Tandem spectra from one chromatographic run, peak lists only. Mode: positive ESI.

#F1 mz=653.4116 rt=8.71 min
mz: [115.1058,159.0387,227.0568,323.3188,363.0994,479.4724,493.5088,494.4990,528.5413,529.2784,536.9598,566.5595,574.9836,575.5805,579.5658,580.5758,645.0707,650.7009]
abundance: [45,57,47,40,100,44,60,53,42,45,40,93,40,50,87,70,42,55]

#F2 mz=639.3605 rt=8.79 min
mz: [129.0124,221.2160,433.1704,451.4315,458.5255,465.4562,466.4523,467.1948,503.4808,538.5227,539.5148,565.5060,572.0319,601.7045,602.6981,621.5639,636.7188,637.2766]
abundance: [39,38,48,56,38,57,100,46,76,83,79,50,39,58,52,62,38,45]

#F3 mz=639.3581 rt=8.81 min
mz: [227.0601,363.1032,451.4190,452.4322,466.4564,477.4931,492.4554,493.4865,527.9646,537.5116,538.5121,539.5206,557.7141,565.5125,566.5124,595.5764,637.6946,637.8437]
abundance: [100,59,83,59,67,66,76,87,59,77,65,63,60,97,68,69,83,67]

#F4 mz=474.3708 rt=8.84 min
mz: [106.1105,159.0389,217.0170,264.2364,265.0525,269.0641,287.2513,355.3382,361.0582,383.0019,393.0848,396.6732,427.9290,449.4233,464.5573,469.4664,471.0941,471.5562]
abundance: [22,22,22,25,25,22,27,25,22,24,25,32,25,24,25,22,26,100]

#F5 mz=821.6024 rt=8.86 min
mz: [133.1612,185.1891,227.0615,349.3441,431.1236,496.5353,497.5457,498.5497,502.6095,553.5620,565.5308,611.7609,621.7732,624.2778,689.1611,793.0013,808.8621,819.4568]
abundance: [49,51,100,45,44,61,72,50,51,48,72,46,47,49,45,45,50,49]

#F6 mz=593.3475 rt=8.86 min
mz: [76.0210,203.2440,310.3778,353.0677,447.4294,447.4799,461.4578,462.4684,488.4411,490.4937,502.0204,505.4599,531.3564,533.5112,571.1292,577.5345,578.5225,590.7208]
abundance: [20,18,16,18,16,18,16,17,18,22,24,37,19,100,17,18,19,20]

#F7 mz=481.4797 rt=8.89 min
mz: [220.1578,321.9533,336.0069,340.0003,344.9189,382.1181,386.3373,405.4930,412.3937,435.4328,441.5047,447.4294,475.5080,478.8655,479.9684]
abundance: [62,59,67,53,62,56,55,67,61,76,100,62,77,59,68]

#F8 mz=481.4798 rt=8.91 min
mz: [91.0983,159.0440,163.0206,317.3332,342.2913,347.0631,354.1610,377.4269,397.2962,413.3970,419.0714,430.4288,431.4165,440.4702,441.5255,442.5200,469.4883,477.3724]
abundance: [65,51,67,51,64,54,53,48,59,75,52,53,54,49,53,100,67,78]

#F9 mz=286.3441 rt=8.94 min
mz: [85.0273,137.0678,177.1904,178.0394,190.2192,219.2434,220.2410,221.0416,227.0650,227.2121,247.9331,261.0170,265.8025,284.3238]
abundance: [34,44,31,39,32,45,33,100,59,30,33,37,40,36]

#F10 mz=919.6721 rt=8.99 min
mz: [227.0569,477.5006,503.4899,504.4923,531.4988,559.4997,591.5442,592.5524,593.5457,651.5970,659.6002,660.6126,677.6202,678.6234,679.4383,679.6273,832.9651,901.9902]
abundance: [70,29,29,21,27,24,100,49,31,17,27,21,66,17,17,20,17,18]

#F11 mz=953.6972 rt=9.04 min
mz: [159.0081,227.0098,238.9624,316.2787,401.3963,437.3694,521.4365,659.5152,659.5530,663.8953,679.5203,698.4796,767.5335,791.7150,792.7256,905.9431,917.6224,950.8022]
abundance: [45,55,44,50,44,45,51,100,44,43,94,45,49,43,57,60,43,53]

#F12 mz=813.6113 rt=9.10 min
mz: [145.1214,183.1841,205.2554,243.1951,289.0592,330.3448,386.0860,519.5431,520.5422,522.8514,525.0461,553.5239,556.6244,565.5848,664.6965,780.6586,805.8461,811.9059]
abundance: [62,52,58,52,60,51,56,100,94,50,77,60,52,60,64,56,52,65]

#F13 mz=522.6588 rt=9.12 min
mz: [145.1720,150.1214,163.1961,185.9784,235.2484,240.2377,245.0009,269.3127,273.3003,319.0557,413.0653,413.4660,464.4848,468.1823,503.6948,520.8218]
abundance: [98,73,90,78,100,98,94,84,84,76,88,84,100,84,76,98]

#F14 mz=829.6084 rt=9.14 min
mz: [227.0603,301.2323,315.2577,385.3681,425.4187,426.4212,519.5425,520.5464,578.5778,579.5907,591.6025,647.6868,662.7189,663.7313,691.7435,702.6966,811.8830,827.8939]
abundance: [26,71,37,42,28,23,47,47,29,27,34,23,100,34,31,25,38,52]

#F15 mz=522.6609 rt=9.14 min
mz: [162.1754,184.1828,194.8517,206.1639,227.0652,279.2404,316.3200,340.2945,373.4121,377.3041,397.3482,454.4862,455.2717,459.3675,481.5218,484.9893,485.0770,488.5693]
abundance: [65,77,72,77,65,70,84,82,68,70,72,100,88,67,74,79,91,86]

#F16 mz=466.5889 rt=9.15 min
mz: [235.9585,287.3294,310.3045,333.2940,336.8399,398.1821,405.4253,407.3478,411.4567,412.4427,414.4304,428.4118,431.5204]
abundance: [65,67,60,89,73,57,76,98,100,98,65,65,78]

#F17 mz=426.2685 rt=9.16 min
mz: [221.0468,247.2027,255.2112,288.2342,289.0598,304.2943,312.1341,333.2950,354.8525,355.3558,374.3829,375.3896,376.4070,379.3935,386.7282,396.4038,407.4438,424.4398]
abundance: [93,60,62,69,94,60,84,60,100,61,89,93,64,92,62,65,64,58]

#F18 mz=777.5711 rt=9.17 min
mz: [117.1291,221.0420,227.0594,324.3692,392.2171,443.4040,469.4951,470.5031,510.2574,611.7568,612.7684,613.7648,614.7980,635.7748,668.4186,708.7502,730.7463,749.0233]
abundance: [37,28,45,31,32,26,46,28,35,44,100,35,34,29,29,26,26,26]

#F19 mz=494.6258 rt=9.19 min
mz: [73.9162,97.0685,105.1241,125.0499,156.1097,209.1903,219.1513,224.9153,227.0583,289.0620,295.2729,331.3079,338.3351,341.3153,347.9272,415.4147,449.4608,480.5610]
abundance: [69,64,68,70,60,75,77,73,86,97,83,100,68,60,64,62,64,66]

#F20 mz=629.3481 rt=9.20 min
mz: [131.1515,133.1610,141.1460,143.1549,357.0759,373.3649,510.4507,539.5011,540.5030,541.5104,571.4661,576.1063,583.5138,584.5175,607.5862,609.7366,616.2936,627.7625]
abundance: [5,5,7,6,5,7,16,100,35,13,5,5,6,12,6,6,5,20]

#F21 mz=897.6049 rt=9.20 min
mz: [259.2003,323.3469,460.4435,492.4874,497.5154,519.4869,519.5415,520.4961,521.4921,551.5540,559.5541,573.5395,591.5433,606.5750,783.8346,829.9105,830.9155,851.8987]
abundance: [78,67,63,86,47,66,48,79,54,100,53,61,63,63,55,82,84,66]

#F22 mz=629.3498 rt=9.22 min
mz: [133.1611,147.1889,187.2401,289.0559,301.3614,349.4027,425.0958,510.4351,539.1495,539.5026,540.5070,541.5102,542.5313,583.5074,596.6485,609.7338,611.7455,627.7658]
abundance: [5,5,5,5,5,7,6,8,5,100,37,14,5,6,5,14,4,10]

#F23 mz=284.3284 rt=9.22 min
mz: [102.1409,140.1167,145.9741,223.1722,242.2721,243.2555,250.0498]
abundance: [100,88,62,75,90,62,88]

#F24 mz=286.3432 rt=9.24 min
mz: [136.1507,146.1859,150.8932,176.1897,181.1608,197.1678,216.0093,216.9790,221.0413,230.1229,236.2733,240.8304,245.9865,259.0197,266.7733,267.2672,272.1001,283.2902]
abundance: [74,76,67,87,72,87,74,96,100,74,70,81,81,72,96,94,89,69]

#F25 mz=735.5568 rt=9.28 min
mz: [159.0388,164.1510,221.2578,227.0551,252.9988,261.2704,289.3537,301.3525,371.3328,452.7465,494.8033,497.5542,522.8311,537.5844,561.4869,669.1025,699.7794,711.3396]
abundance: [76,72,69,91,86,74,81,76,69,79,100,71,76,72,90,81,76,88]

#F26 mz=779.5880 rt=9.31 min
mz: [133.0460,301.2280,317.2415,350.4007,385.3747,392.2728,413.4322,457.4188,468.3702,469.4976,541.5602,560.5325,584.6381,611.6662,625.1020,642.7109,762.8406,777.8519]
abundance: [34,100,35,39,39,49,34,61,40,55,68,51,46,47,36,39,67,59]

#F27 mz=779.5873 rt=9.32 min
mz: [227.0550,301.2353,349.4055,360.2671,385.3679,469.4993,470.5061,528.5475,533.5191,541.5582,611.6658,612.6741,641.6891,644.6862,761.8499,762.8618,763.8569,777.8541]
abundance: [31,34,21,22,30,100,30,26,22,45,46,25,23,54,66,75,28,37]

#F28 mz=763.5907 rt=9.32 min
mz: [146.1786,161.2030,243.2007,316.3088,317.3563,371.4366,398.4078,429.4872,463.0952,469.4986,471.5099,535.5438,540.6114,656.1779,674.8212,679.6033,718.1318,721.4969]
abundance: [18,11,18,11,28,13,17,11,12,100,14,24,12,11,13,11,13,12]

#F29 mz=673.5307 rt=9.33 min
mz: [159.0444,202.1865,207.1968,218.1476,227.0495,295.0782,321.0250,335.2882,371.4251,405.0999,430.4078,548.5701,558.6556,613.7393,654.8220,658.0713,668.1969,671.6590]
abundance: [100,92,89,81,74,77,85,87,83,72,85,75,98,75,87,81,77,74]

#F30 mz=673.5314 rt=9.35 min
mz: [135.1490,229.1816,231.1327,317.2653,335.2898,466.4518,497.0410,498.5336,528.6292,533.4695,538.8679,556.7469,562.6959,567.1583,587.7537,638.6812,643.7731,670.8090]
abundance: [79,62,56,59,51,56,55,65,55,60,78,51,62,59,64,82,91,100]

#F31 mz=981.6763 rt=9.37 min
mz: [227.0582,228.0643,353.2953,380.4031,469.5003,620.1448,679.6541,706.6943,777.4626,779.8610,847.4572,880.3012,892.8835,911.4420,911.5262,937.8810,978.0342,979.0621]
abundance: [100,43,38,38,35,41,74,43,38,69,37,40,37,40,36,37,42,81]

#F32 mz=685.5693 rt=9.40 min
mz: [145.1719,159.1872,257.8963,315.3538,325.3381,337.2527,341.0401,346.9593,391.3582,440.0984,454.4773,458.4715,545.6415,561.3558,579.7084,611.7167,613.2047,663.9789]
abundance: [100,84,91,78,79,86,81,91,93,78,78,76,78,93,88,76,81,78]

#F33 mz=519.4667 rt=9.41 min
mz: [102.0967,117.1054,117.1291,133.1627,207.0050,217.2577,226.9207,275.2555,292.3455,293.3574,333.2755,381.4375,426.4398,432.3931,476.0349,503.6968,515.5691,517.6050]
abundance: [62,74,65,68,82,74,58,86,88,69,62,74,58,63,60,100,85,72]

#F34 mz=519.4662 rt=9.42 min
mz: [157.1814,169.9925,219.2430,224.9843,237.2198,266.9327,280.2790,292.3419,318.2488,389.4069,432.3474,479.2533,480.7145,494.9040,496.2691,497.3341,516.7177,517.7592]
abundance: [41,37,58,48,45,39,50,100,41,45,44,43,48,76,44,35,42,38]

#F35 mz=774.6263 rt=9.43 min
mz: [277.3436,301.2315,315.2504,371.3421,429.3824,431.1187,469.5005,470.5021,541.5535,555.5781,651.6956,653.7017,654.7035,693.7537,694.7581,733.8043,734.8038,761.8503]
abundance: [10,13,13,10,11,11,64,14,10,11,14,87,27,59,20,100,26,46]

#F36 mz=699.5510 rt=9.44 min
mz: [159.0368,184.2065,221.0371,224.0233,227.0594,231.0329,289.0622,349.3954,431.1223,475.6718,499.1391,553.6615,584.7203,594.5389,634.2296,639.7485,680.9886,697.2791]
abundance: [76,39,36,35,57,35,36,35,100,43,54,39,36,50,47,42,40,37]

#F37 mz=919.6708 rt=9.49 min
mz: [227.0597,476.4829,477.5005,478.4984,503.4873,504.4961,531.4956,532.4963,535.5186,559.5006,591.5441,592.5488,593.5471,609.5618,659.6111,660.6055,677.6243,678.6218]
abundance: [18,10,11,14,12,12,33,10,11,17,100,38,15,16,24,16,35,12]

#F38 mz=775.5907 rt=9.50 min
mz: [185.1296,277.3434,469.4998,472.4562,499.4851,541.5552,542.5573,562.7402,611.6661,613.7686,653.7029,654.7114,655.7138,693.7460,694.7542,733.7963,734.8093,761.8434]
abundance: [21,22,44,20,22,23,25,20,19,22,72,35,22,36,24,100,22,33]

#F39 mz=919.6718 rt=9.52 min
mz: [227.0578,476.4924,513.4740,531.4905,533.5003,536.5258,559.5024,560.5104,579.5004,591.5451,592.5468,593.5549,659.6033,661.6123,677.6273,678.6315,829.1799,832.9448]
abundance: [11,9,10,21,9,10,20,9,9,100,38,10,22,9,26,17,10,10]

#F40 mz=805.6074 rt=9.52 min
mz: [123.1007,159.0365,185.1268,211.1517,293.2039,301.2281,317.2375,373.2839,415.3531,455.4051,522.8547,567.5801,627.7898,639.7063,667.7360,719.0983,719.7819,742.8354]
abundance: [51,100,49,49,46,48,43,67,50,76,45,73,44,47,94,46,95,68]

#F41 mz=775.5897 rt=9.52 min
mz: [108.0202,185.1349,227.0571,257.8835,395.4689,447.5273,469.5061,470.5035,495.8187,612.6904,651.7282,653.7032,654.7161,663.7133,670.7216,693.7515,733.8038,734.8116]
abundance: [27,28,38,33,28,27,47,31,26,30,29,41,35,27,28,42,100,29]

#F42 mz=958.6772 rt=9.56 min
mz: [145.1189,163.1881,261.2896,284.2556,363.0980,394.0481,415.3725,655.6462,656.6530,657.6597,705.6738,706.6956,751.8854,795.8724,796.8898,825.9254,956.0529,957.0601]
abundance: [48,31,30,29,27,39,30,100,59,35,41,28,28,29,49,37,64,49]

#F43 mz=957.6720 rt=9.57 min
mz: [135.1207,157.1783,205.0751,227.0645,229.0661,495.5399,535.5386,584.7529,586.9117,655.6428,656.6462,657.6473,705.0115,705.6830,706.6958,796.9050,821.2495,956.0551]
abundance: [16,16,17,32,18,21,17,23,21,100,55,18,17,32,19,25,18,45]

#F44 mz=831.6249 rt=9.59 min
mz: [371.3441,425.4146,457.4227,469.5599,510.4880,519.5380,522.8583,553.5598,606.6264,697.1767,701.7546,702.7800,743.7880,744.7924,745.8006,761.8571,813.8945,829.9033]
abundance: [29,31,26,28,26,50,32,32,26,37,33,34,87,44,44,53,26,100]

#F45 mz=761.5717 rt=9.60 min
mz: [97.0744,130.9328,154.1706,227.0626,245.2000,289.0638,300.3511,313.3801,315.3392,353.9770,401.4295,431.1307,469.5025,470.5042,522.8312,533.5259,585.7390,603.7512]
abundance: [25,29,31,33,24,25,31,27,32,24,31,26,100,25,27,38,44,38]

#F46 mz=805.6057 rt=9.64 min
mz: [223.2735,227.0590,425.3922,495.5273,495.8032,497.5447,551.5508,679.7264,680.7419,719.7808,720.7862,741.8228,759.8267,760.8347,761.8574,787.8737,788.8819,803.8727]
abundance: [18,45,21,59,19,20,48,100,37,46,34,19,91,18,20,37,21,44]

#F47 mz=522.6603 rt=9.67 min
mz: [184.9752,227.0622,227.2747,289.3101,304.7182,324.2725,354.3297,415.8944,441.4987,475.8381,480.8718,489.0750,490.0529,501.0040,505.0495,520.6549,520.8304,522.6555]
abundance: [91,63,59,62,59,77,68,77,65,57,78,69,56,54,57,95,100,56]

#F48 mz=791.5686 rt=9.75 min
mz: [69.8903,227.0611,243.1993,243.2899,305.3568,489.4797,489.5948,490.4805,494.8001,521.5643,532.6425,543.5522,544.5511,571.7075,611.7404,611.7523,611.7703,789.8954]
abundance: [11,10,18,10,15,100,9,39,10,9,11,16,9,11,11,9,13,23]

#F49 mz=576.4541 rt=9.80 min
mz: [146.1931,232.2387,235.2368,289.0663,307.0422,443.0833,533.5136,542.8032,547.5773,565.6684,566.1628,566.6840,569.0989,573.6807,573.7193,574.1843,574.7383,576.4606]
abundance: [18,22,19,17,22,39,17,17,18,21,28,17,17,28,100,24,43,20]

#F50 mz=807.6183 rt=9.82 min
mz: [129.0194,144.1063,147.1865,160.0750,227.0616,281.2329,301.3303,317.3684,363.0997,369.3215,372.3503,373.3691,495.5162,495.8076,675.7022,676.7234,805.8933,805.9589]
abundance: [28,32,30,34,57,33,31,29,92,32,31,34,43,29,46,54,100,77]

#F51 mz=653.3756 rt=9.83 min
mz: [342.2910,370.2021,407.4182,422.4502,423.4622,451.4334,465.4547,466.4558,493.4608,503.4775,521.5641,549.5525,566.5536,567.5556,575.5482,576.5510,621.7082,635.5925]
abundance: [41,40,51,83,41,62,58,54,48,53,76,86,100,44,50,50,40,75]

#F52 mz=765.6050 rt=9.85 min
mz: [178.9833,188.1485,227.0577,277.2076,309.3613,363.0962,469.5025,470.5015,499.1398,537.5631,538.5568,561.1223,566.7487,586.7438,603.7478,629.1719,761.8562,763.8707]
abundance: [18,17,38,20,19,24,100,38,20,55,18,19,18,18,21,26,24,32]

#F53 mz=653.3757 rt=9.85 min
mz: [227.0623,407.4154,422.4472,449.3135,451.4243,466.4645,473.3048,492.4551,502.4780,503.4809,522.5461,535.5360,549.5483,551.5282,566.5609,571.5666,575.5412,593.5561]
abundance: [65,58,55,35,36,38,44,37,37,81,55,35,40,36,100,36,57,59]

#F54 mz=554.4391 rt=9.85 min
mz: [364.4290,527.0007,529.5128,544.1539,551.6147,551.8837,552.4099,552.6655]
abundance: [74,100,96,83,83,68,91,62]

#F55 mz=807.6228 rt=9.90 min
mz: [227.0578,325.7076,363.0923,495.4911,497.5482,508.5627,551.5436,644.7731,678.7278,703.2031,709.8013,733.7733,737.8043,761.5592,777.7796,804.8831,805.8039,805.8983]
abundance: [17,6,7,6,9,6,19,6,7,6,6,6,7,6,6,7,8,100]

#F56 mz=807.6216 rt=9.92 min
mz: [97.1156,185.1265,227.0563,331.3464,431.1182,438.3577,494.8076,499.1422,550.5673,551.5520,612.7994,639.5814,673.4095,677.7225,711.9981,762.0464,788.9910,805.8937]
abundance: [18,17,52,16,16,16,17,26,18,19,16,16,18,16,17,17,22,100]

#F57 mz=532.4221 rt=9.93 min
mz: [143.0136,157.1962,197.1228,205.1840,213.1335,227.0566,260.0328,276.2932,277.2968,316.9498,327.2112,385.3585,395.4168,483.4591,515.6722,522.1121,526.6072,530.1082]
abundance: [83,57,58,57,61,61,52,64,74,67,57,55,74,64,65,55,72,100]

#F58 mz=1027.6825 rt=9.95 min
mz: [70.9679,91.0375,227.0581,289.3032,321.2106,363.1053,432.1154,461.3446,495.8122,583.4560,721.6896,765.8001,874.2051,886.7944,960.0339,961.0348,962.0413,982.0032]
abundance: [6,8,6,7,7,6,6,8,10,6,8,7,7,6,100,55,20,8]

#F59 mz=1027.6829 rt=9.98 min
mz: [233.0588,307.2605,363.1230,494.4435,494.7971,495.8037,616.5121,681.6779,831.8651,960.0306,960.1567,961.0375,962.0405,963.0497,979.2953,983.9233,984.0530,984.9247]
abundance: [7,8,8,8,11,7,7,15,9,100,8,52,23,23,7,13,8,9]

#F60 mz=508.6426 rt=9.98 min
mz: [143.0019,220.1253,227.0556,241.2415,299.9307,307.0407,309.0359,441.5404,445.4859,452.0041,492.5108,497.5695,506.6615,506.8120]
abundance: [100,65,45,65,48,51,51,47,47,36,58,53,51,71]

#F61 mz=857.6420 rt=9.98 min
mz: [175.1553,227.0586,297.2061,297.3193,363.4189,380.4504,411.9693,421.0953,441.5114,579.5864,611.7478,627.7598,628.7634,637.7257,689.7310,733.7795,756.7587,835.8690]
abundance: [65,76,85,69,66,66,75,72,100,90,70,100,80,70,82,96,80,90]

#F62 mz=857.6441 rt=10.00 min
mz: [227.0578,441.5063,521.5441,597.5294,611.7574,612.7634,613.7642,627.7706,720.2189,774.1531,787.8653,835.8541,836.8670,837.8837,853.8923,854.8958,855.0850,855.9524]
abundance: [100,57,46,39,44,39,39,39,43,37,68,61,88,98,45,48,43,55]

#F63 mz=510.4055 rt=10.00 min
mz: [159.0420,173.0065,227.0587,241.9470,262.3079,325.3235,355.2632,363.1001,372.3505,373.3077,376.0361,379.9688,442.5071,499.6054,507.6133,507.7284,508.1004,508.8267]
abundance: [9,7,7,9,8,9,9,9,7,8,7,8,7,13,8,9,7,100]

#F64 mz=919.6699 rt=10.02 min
mz: [227.0580,476.4846,505.4987,531.4925,536.5005,546.5167,559.4999,560.5002,591.5452,592.5462,593.5503,622.5823,659.5992,660.5942,677.6212,678.6284,917.9426,917.9910]
abundance: [14,10,11,30,12,10,11,11,100,44,10,9,25,11,33,21,9,10]

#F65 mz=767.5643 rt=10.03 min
mz: [127.1021,133.1198,173.1322,227.0607,243.1983,404.4391,468.5394,489.4788,491.5169,493.5007,519.5388,520.5496,567.1632,567.2481,599.7095,742.5202,763.8776,765.8816]
abundance: [24,25,26,90,24,27,29,70,36,38,100,55,32,29,42,27,58,67]

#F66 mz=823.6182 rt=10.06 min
mz: [137.1260,191.2309,215.1648,251.2670,299.2625,327.3310,329.4018,429.4715,457.5431,467.4851,509.5747,511.5716,567.5569,635.1248,735.8151,771.2601,788.9708,805.9554]
abundance: [53,52,42,46,47,51,45,43,52,55,48,44,100,52,44,56,43,55]

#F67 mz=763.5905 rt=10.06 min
mz: [159.0442,173.1269,177.1982,241.1924,335.4154,447.5226,469.5044,470.5068,489.3045,489.4839,520.4907,535.5366,601.7231,613.0229,636.4401,658.0522,716.6721,761.8079]
abundance: [19,21,19,23,36,19,100,23,22,81,19,20,21,21,22,22,20,25]

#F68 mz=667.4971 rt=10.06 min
mz: [159.0442,227.0559,354.4125,466.4568,518.5757,562.6165,599.7147,600.7212,601.7243,602.7833,607.6420,621.7047,622.7058,622.8965,623.7219,664.7642,664.8964,665.2542]
abundance: [8,14,8,8,10,9,100,33,14,12,9,20,19,10,9,15,12,8]

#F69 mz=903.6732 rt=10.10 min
mz: [460.4464,461.4501,492.4888,493.4971,505.4655,506.4558,519.4896,520.4973,521.5053,548.5456,591.5416,593.5614,606.5735,607.5815,635.5962,703.2095,885.9664,901.9936]
abundance: [48,19,56,31,20,23,29,100,38,27,20,20,58,42,35,20,25,52]

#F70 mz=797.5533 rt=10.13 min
mz: [227.0598,323.3518,429.7848,469.5024,471.5182,517.5173,533.5259,661.1168,719.8942,726.1470,761.8471,762.8483,763.8531,793.8557,794.8220,794.8699,795.0325,795.9116]
abundance: [59,20,20,29,22,21,24,28,22,22,100,64,22,37,22,41,22,35]

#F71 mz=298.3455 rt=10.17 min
mz: [157.9086,183.1007,184.9819,193.9798,202.9971,206.9849,212.9914,231.0964,293.1765]
abundance: [31,33,100,29,28,25,42,26,26]

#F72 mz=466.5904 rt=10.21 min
mz: [47.0031,159.0738,165.1190,227.0520,228.0642,270.0181,299.3371,308.2027,329.3933,332.9657,363.1220,367.4141,369.8185,387.3892,411.4067,429.4864,457.9332]
abundance: [63,98,72,67,75,77,67,82,93,100,72,65,72,68,77,77,77]

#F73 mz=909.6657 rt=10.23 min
mz: [227.0567,469.5060,494.8018,495.8056,534.5042,563.7361,631.6309,632.6330,633.6409,681.6689,682.6799,703.1987,747.8710,748.8750,771.2330,906.0050,907.0076,908.0159]
abundance: [20,14,35,13,9,11,100,41,14,31,12,10,20,11,9,89,26,9]

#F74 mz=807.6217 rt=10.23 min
mz: [185.1326,301.2375,373.2881,385.3686,497.5471,498.5521,569.6049,583.6256,612.6740,625.6956,639.7153,669.7206,670.7508,679.7567,680.7723,713.7851,789.8873,790.9054]
abundance: [22,42,41,25,93,33,100,21,20,35,21,22,22,24,41,21,35,30]

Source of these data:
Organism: Cyanobacteria
Mass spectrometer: maXis
Study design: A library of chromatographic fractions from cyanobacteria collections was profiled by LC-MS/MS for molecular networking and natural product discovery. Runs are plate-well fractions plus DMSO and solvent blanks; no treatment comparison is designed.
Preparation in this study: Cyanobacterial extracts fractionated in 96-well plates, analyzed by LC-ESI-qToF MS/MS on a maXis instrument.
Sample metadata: method: LC-ESI-qToF MS/MS, maXis
Study: Cyanobacteria
